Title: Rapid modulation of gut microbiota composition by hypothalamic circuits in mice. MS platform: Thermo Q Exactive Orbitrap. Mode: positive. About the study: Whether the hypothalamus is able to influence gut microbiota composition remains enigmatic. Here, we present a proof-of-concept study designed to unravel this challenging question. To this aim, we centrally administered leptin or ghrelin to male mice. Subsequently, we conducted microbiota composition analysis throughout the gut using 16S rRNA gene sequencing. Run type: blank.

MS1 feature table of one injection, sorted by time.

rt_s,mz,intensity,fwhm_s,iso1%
1570,130.065,2.0e4,125,-
1570,135.088,1.8e4,22,-
1573,76.039,4.9e5,74,-
1573,84.057,4.9e5,74,-
1573,94.053,4.9e5,22,-
1573,96.064,4.0e5,148,-
1573,61.040,2.4e5,106,-
1573,241.002,1.6e5,218,-
1573,201.991,7.1e4,215,-
1573,82.053,6.8e4,80,-
1573,183.989,5.9e4,173,-
1573,195.993,5.7e4,212,-
1573,257.934,4.9e4,163,-
1573,114.099,2.8e4,299,-
1573,503.501,2.5e4,77,-
1573,232.989,2.4e4,106,-
1573,144.138,2.3e4,61,-
1573,104.037,2.2e4,19,-
1573,128.143,2.0e4,77,-
1573,75.057,2.0e4,77,-
1573,127.032,2.0e4,29,-
1577,115.070,5.0e5,29,-
1577,62.060,3.0e5,61,-
1577,211.952,4.8e4,180,-
1577,192.102,3.3e4,64,-
1577,180.022,3.1e4,141,-
1577,171.993,3.0e4,109,-
1577,106.039,2.8e4,254,-
1577,222.954,2.7e4,147,-
1577,147.115,2.4e4,183,-
1577,217.979,2.3e4,45,-
1580,80.033,3.4e4,247,-
1583,180.990,7.9e4,231,-
1583,96.057,5.7e4,35,-
1583,156.113,2.6e4,115,-
1583,142.061,2.3e4,48,-
1583,172.108,2.3e4,67,-
1583,171.113,2.2e4,83,-
1583,91.029,1.9e4,61,-
1586,84.057,4.5e5,19,-
1586,240.944,5.9e4,199,-
1586,158.081,2.4e4,48,-
1590,225.123,2.3e4,22,-
1593,90.094,3.8e4,13,-
1593,636.554,2.0e4,32,-
1596,74.060,3.1e5,144,-
1596,199.917,5.5e4,115,-
1596,140.071,4.7e4,511,-
1596,213.123,3.5e4,205,-
1596,110.057,3.5e4,302,-
1596,424.305,3.3e4,225,-
1596,231.170,3.2e4,77,-
1596,211.108,3.2e4,99,-
1596,196.097,3.1e4,99,-
1596,217.154,3.1e4,71,-
1596,202.180,2.7e4,228,-
1596,210.112,2.6e4,99,-
1596,133.032,2.5e4,67,-
1596,160.097,2.5e4,74,-
1596,639.573,2.1e4,48,-
1596,138.906,2.0e4,19,-
1596,213.159,2.0e4,16,-
1599,61.040,2.4e5,29,-
1599,213.983,2.4e5,241,-
1599,83.040,1.7e5,42,-
1599,250.903,1.0e5,183,-
1599,82.053,6.5e4,22,-
1599,174.953,5.8e4,244,-
1599,84.044,5.4e4,125,-
1599,223.884,4.2e4,16,-
1599,332.824,3.4e4,54,-
1599,134.966,3.3e4,241,-
1599,252.900,3.0e4,225,-
1599,393.297,2.4e4,29,-
1602,90.094,4.2e4,13,-
1602,123.092,2.9e4,671,-
1612,210.916,2.4e4,70,-
1612,139.055,2.3e4,115,-
1612,186.087,2.2e4,29,-
1612,131.929,1.5e4,32,-
1615,192.944,5.2e5,234,-
1615,79.990,5.0e5,16,-
1615,208.918,2.3e5,208,-
1615,165.925,2.2e5,237,-
1615,232.911,1.0e5,167,-
1615,293.896,9.2e4,167,-
1615,167.922,7.8e4,192,-
1615,215.979,7.0e4,189,-
1615,83.055,6.0e4,26,-
1615,335.879,3.4e4,196,-
1615,123.100,3.1e4,183,-
1615,191.962,3.0e4,186,-
1615,124.039,2.9e4,96,-
1615,206.055,2.7e4,241,-
1615,184.108,2.7e4,125,-
1615,112.076,2.6e4,58,-
1615,277.910,2.4e4,131,-
1615,159.124,2.2e4,160,-
1615,68.045,2.2e4,138,-
1615,128.143,2.1e4,45,-
1615,200.139,1.7e4,26,-
1615,65.026,1.7e4,19,-
1615,139.123,1.6e4,32,-
1618,83.058,4.7e5,109,-
1618,181.899,7.3e4,247,-
1618,96.057,6.3e4,58,-
1618,266.877,5.6e4,173,-
1618,247.847,5.6e4,154,-
1618,95.056,4.7e4,131,-
1618,103.095,2.2e4,29,-
1618,212.103,2.0e4,64,-
1618,208.133,1.8e4,22,-
1622,66.034,2.6e5,238,-
1622,172.956,1.9e5,263,-
1622,268.874,2.6e4,26,-
1622,351.854,2.6e4,87,-
1622,190.107,2.2e4,38,-
1622,203.862,2.0e4,38,-
1622,175.086,1.8e4,29,-
1622,157.133,1.7e4,19,-
1622,242.940,1.4e4,26,-
1625,434.326,1.7e4,19,-
1628,62.060,2.2e5,13,-
1628,186.124,2.1e4,42,-
1628,307.282,2.0e4,26,-
1628,146.060,1.8e4,32,-
1638,308.860,1.8e4,13,-
1638,121.059,1.7e4,19,-
1644,115.070,3.8e5,32,-
1644,60.081,2.8e5,61,8
1644,62.060,2.2e5,22,-
1644,357.355,7.5e4,299,-
1644,114.062,5.6e4,19,-
1644,249.844,5.3e4,116,43
1644,228.134,3.7e4,398,-
1644,90.088,3.0e4,19,-
1644,225.881,3.0e4,80,-
1644,183.897,2.8e4,183,-
1644,212.103,2.5e4,32,-
1644,183.965,2.0e4,61,-
1644,309.869,1.9e4,29,-
1644,177.077,1.6e4,32,-
1647,108.068,5.2e5,29,-
1647,102.091,4.6e5,61,-
1647,66.034,2.7e5,26,-
1647,233.971,3.2e4,58,-
1647,480.368,2.5e4,80,-
1647,211.108,2.4e4,64,-
1647,225.123,1.9e4,32,-
1647,144.138,1.5e4,29,-
1650,82.053,7.4e4,26,-
1654,81.064,5.6e4,74,-
1657,372.289,2.9e4,112,-
1657,158.092,2.3e4,35,-
1657,115.123,2.1e4,26,-
1660,159.113,1.9e4,13,-
1663,172.097,1.7e4,42,-
1666,72.081,3.4e5,23,-
1666,62.060,2.3e5,16,-
1666,186.930,1.0e5,112,-
1666,79.043,7.1e4,29,-
1666,81.025,6.5e4,141,-
1666,114.071,6.1e4,19,-
1666,95.063,5.7e4,99,-
1666,90.094,5.2e4,48,-
1666,191.885,3.3e4,90,-
1666,156.102,2.7e4,64,-
1666,133.032,2.5e4,38,-
1666,95.036,2.5e4,141,-
1666,192.102,2.2e4,80,-
1666,520.332,2.1e4,90,-
1666,165.112,1.9e4,58,-
1670,123.055,5.0e5,13,-
1670,94.053,4.9e5,19,-
1670,82.053,8.8e4,23,-
1670,96.057,6.7e4,64,-
1670,227.956,5.9e4,106,-
1670,212.139,2.8e4,83,-
1670,205.862,2.6e4,61,-
1670,172.133,2.2e4,122,-
1670,341.923,2.0e4,39,-
1670,138.906,2.0e4,52,-
1670,137.107,1.9e4,55,-
1673,61.040,3.0e5,48,-
1673,269.107,5.2e4,263,-
1673,308.294,2.2e4,29,-
1673,139.123,1.9e4,23,-
1676,79.990,4.5e5,67,-
1676,67.042,4.3e5,260,-
1676,62.060,2.4e5,19,-
1676,230.915,1.7e5,215,-
1676,108.057,1.0e5,192,-
1676,189.888,5.3e4,93,-
1676,224.892,4.2e4,237,-
1676,424.305,3.3e4,48,-
1676,200.103,3.3e4,495,-
1676,154.061,3.1e4,247,-
1676,156.065,2.9e4,51,-
1676,226.102,2.3e4,26,-
1676,203.862,2.2e4,35,-
1676,112.076,2.1e4,29,-
1676,109.076,2.1e4,67,-
1676,152.118,2.1e4,51,-
1676,220.888,1.9e4,45,-
1676,65.026,1.8e4,51,-
1676,61.048,1.8e4,23,-
1679,60.081,3.0e5,74,-
1679,150.091,3.3e4,205,-
1679,305.805,3.2e4,109,-
1679,307.802,3.1e4,125,-
1679,186.087,3.0e4,58,-
1679,196.108,2.8e4,87,-
1679,104.037,2.8e4,23,-
1679,140.107,2.5e4,77,-
1679,196.097,2.0e4,26,-
1679,183.092,2.0e4,29,-
1686,79.990,3.7e5,13,-
1686,81.042,1.4e5,58,-
1686,125.939,5.4e4,273,-
1686,187.087,1.9e4,51,-
1689,114.063,5.6e4,71,-
1689,90.094,4.3e4,16,-
1689,170.081,2.5e4,122,-
1689,611.543,1.9e4,13,-
1692,283.103,3.5e4,96,-
1692,215.125,2.2e4,16,-
1692,195.113,2.0e4,48,-
1695,84.044,8.0e4,58,-
1695,196.910,5.3e4,141,-
1699,83.040,3.2e5,48,-
1699,198.907,4.7e4,125,-
1699,172.108,3.2e4,141,-
1699,89.079,3.2e4,106,-
1699,144.138,2.4e4,22,-
1699,221.026,2.3e4,99,-
1699,186.124,2.0e4,58,-
1702,480.368,2.1e4,19,-
1705,61.040,3.0e5,16,-
1705,89.043,2.5e4,67,-
1708,72.081,3.8e5,32,-
1708,83.057,3.3e5,19,-
1708,83.081,3.2e5,35,-
1708,130.050,2.8e5,61,-
1708,110.020,1.8e5,199,-
1708,184.933,1.6e5,160,-
1708,225.959,1.0e5,160,-
1708,81.065,5.8e4,119,-
1708,133.061,3.0e4,138,-
1708,355.340,2.9e4,167,-
1708,154.086,2.7e4,83,-
1708,326.305,2.2e4,19,-
1711,88.076,5.1e5,96,-
1711,76.039,4.2e5,77,-
1711,84.044,8.9e4,22,-
1711,90.094,5.6e4,22,-
1711,159.113,2.8e4,55,-
1711,158.093,2.1e4,26,-
1711,217.155,2.0e4,32,-
1711,174.112,1.8e4,23,-
1711,345.231,1.8e4,54,-
1715,79.990,3.9e5,29,-
1715,62.060,2.4e5,29,-
1715,164.967,5.0e4,218,-
1715,220.977,4.0e4,132,-
1715,112.076,3.1e4,42,-
1715,158.154,3.1e4,270,-
1715,331.283,2.9e4,19,-
1715,426.340,2.5e4,26,-
1715,183.092,2.0e4,26,-
1715,173.004,1.9e4,16,-
1721,123.100,3.3e4,99,-
1721,307.282,2.4e4,42,-
1724,61.040,3.2e5,19,-
1724,101.079,1.7e5,276,-
1724,83.080,1.6e5,16,-
1724,83.071,6.9e4,13,-
1724,424.305,3.1e4,13,-
1724,160.097,3.0e4,203,-
1724,184.108,2.9e4,83,-
1724,393.297,2.6e4,29,-
1727,83.041,3.2e5,16,-
1727,84.044,1.5e5,32,-
1727,503.501,3.9e4,135,-
1727,216.196,3.4e4,115,-
1727,181.097,3.4e4,292,-
1727,192.102,2.7e4,32,-
1727,156.113,2.7e4,35,-
1727,85.077,2.4e4,26,-
1727,218.892,2.1e4,29,-
1727,848.768,1.8e4,64,-
1731,390.300,5.2e4,61,-
1731,110.060,5.2e4,93,-
1731,103.050,2.7e4,71,-
1731,137.050,2.2e4,61,-
1734,62.060,2.4e5,32,-
1734,108.057,1.1e5,148,-
1734,406.295,5.8e4,112,-
1734,280.263,4.0e4,100,-
1734,100.050,3.8e4,74,-
1734,81.026,3.7e4,29,-
1734,142.097,3.2e4,148,-
1734,179.118,3.2e4,125,-
1734,283.282,3.0e4,29,-
1734,156.065,2.9e4,67,-
1734,391.284,2.8e4,42,-
1734,172.097,2.8e4,171,-
1734,202.180,2.7e4,106,-
1734,222.134,2.7e4,29,-
1734,212.103,2.4e4,67,-
1734,146.060,2.3e4,87,-
1734,238.099,2.1e4,74,-
1737,82.065,3.6e4,55,-
1737,221.025,2.7e4,68,-
1740,61.040,3.9e5,35,-
1740,130.050,3.6e5,26,9
1740,66.034,2.1e5,38,-
1740,101.071,1.2e5,99,-
1740,242.150,4.8e4,100,-
1740,256.263,4.8e4,77,-
1740,183.113,3.0e4,96,-
1740,400.320,3.0e4,289,-
1740,211.108,2.7e4,70,-
1740,182.009,2.6e4,48,-
1740,186.087,2.5e4,77,-
1740,133.032,2.4e4,58,-
1740,284.295,2.4e4,19,-
1740,175.131,2.1e4,42,-
1743,83.080,3.5e5,19,-
1743,60.081,2.8e5,42,-
1743,171.076,5.3e4,80,-
1743,167.081,5.2e4,119,-
1743,127.050,5.1e4,58,-
1743,147.114,2.7e4,112,-
1743,167.056,2.6e4,83,-
1743,433.284,2.0e4,35,-
1747,171.113,3.0e4,199,-
1747,283.103,2.0e4,32,-
1750,79.990,4.5e5,29,-
1750,82.053,8.1e4,45,-
1750,195.088,5.8e4,238,-
1750,113.034,5.1e4,80,-
1750,123.100,4.7e4,58,-
1750,300.289,3.9e4,202,-
1750,392.315,3.3e4,276,-
1750,95.085,3.0e4,337,-
1750,211.144,2.5e4,32,-
1750,194.092,2.4e4,51,-
1750,170.096,2.4e4,67,-
1750,564.358,1.6e4,35,-
1753,81.042,1.1e5,35,-
1753,369.351,7.0e4,77,-
1753,355.284,3.6e4,42,-
1753,140.070,3.4e4,45,-
1753,158.081,3.4e4,128,-
1753,130.065,3.0e4,96,-
1753,82.065,2.9e4,55,-
1753,138.906,2.4e4,32,-
1753,326.305,2.4e4,158,-
1753,228.170,2.3e4,42,-
1753,139.095,2.2e4,29,-
1753,168.113,2.2e4,26,-
1753,142.939,2.1e4,42,-
1753,124.993,2.0e4,22,-
1753,201.102,1.8e4,32,-
1756,388.305,2.5e4,212,-
1756,850.784,2.4e4,19,-
1756,186.113,1.9e4,48,-
1756,139.122,1.8e4,26,-
1760,83.081,3.4e5,51,-
1760,84.044,1.1e5,32,-
1760,199.108,3.3e4,58,-
1760,391.284,3.1e4,42,-
1760,196.108,3.1e4,48,-
1760,198.124,2.6e4,42,-
1760,372.289,2.3e4,90,-
1760,135.092,2.2e4,19,-
1760,480.368,2.1e4,52,-
1760,64.018,1.5e4,29,-
1763,138.055,2.7e4,113,-
1766,370.355,2.1e4,26,-
1766,140.107,2.0e4,55,-
1769,210.112,1.6e4,22,-
1772,61.040,3.2e5,16,-
1772,83.081,3.1e5,16,-
1772,145.108,2.5e4,64,-
1772,137.050,2.4e4,65,-
1772,188.139,2.3e4,39,-
1772,384.346,2.0e4,45,-
1772,123.092,1.9e4,161,-
1772,227.139,1.9e4,48,-
1772,190.020,1.9e4,32,-
1772,188.128,1.8e4,19,-
1772,314.269,1.7e4,45,-
1775,67.042,3.5e5,55,-
1775,60.081,2.8e5,22,-
1775,83.039,1.5e5,10,-
1775,82.053,7.7e4,42,-
1775,81.064,5.0e4,58,-
1775,145.979,2.1e4,29,-
1775,74.071,1.8e4,39,-
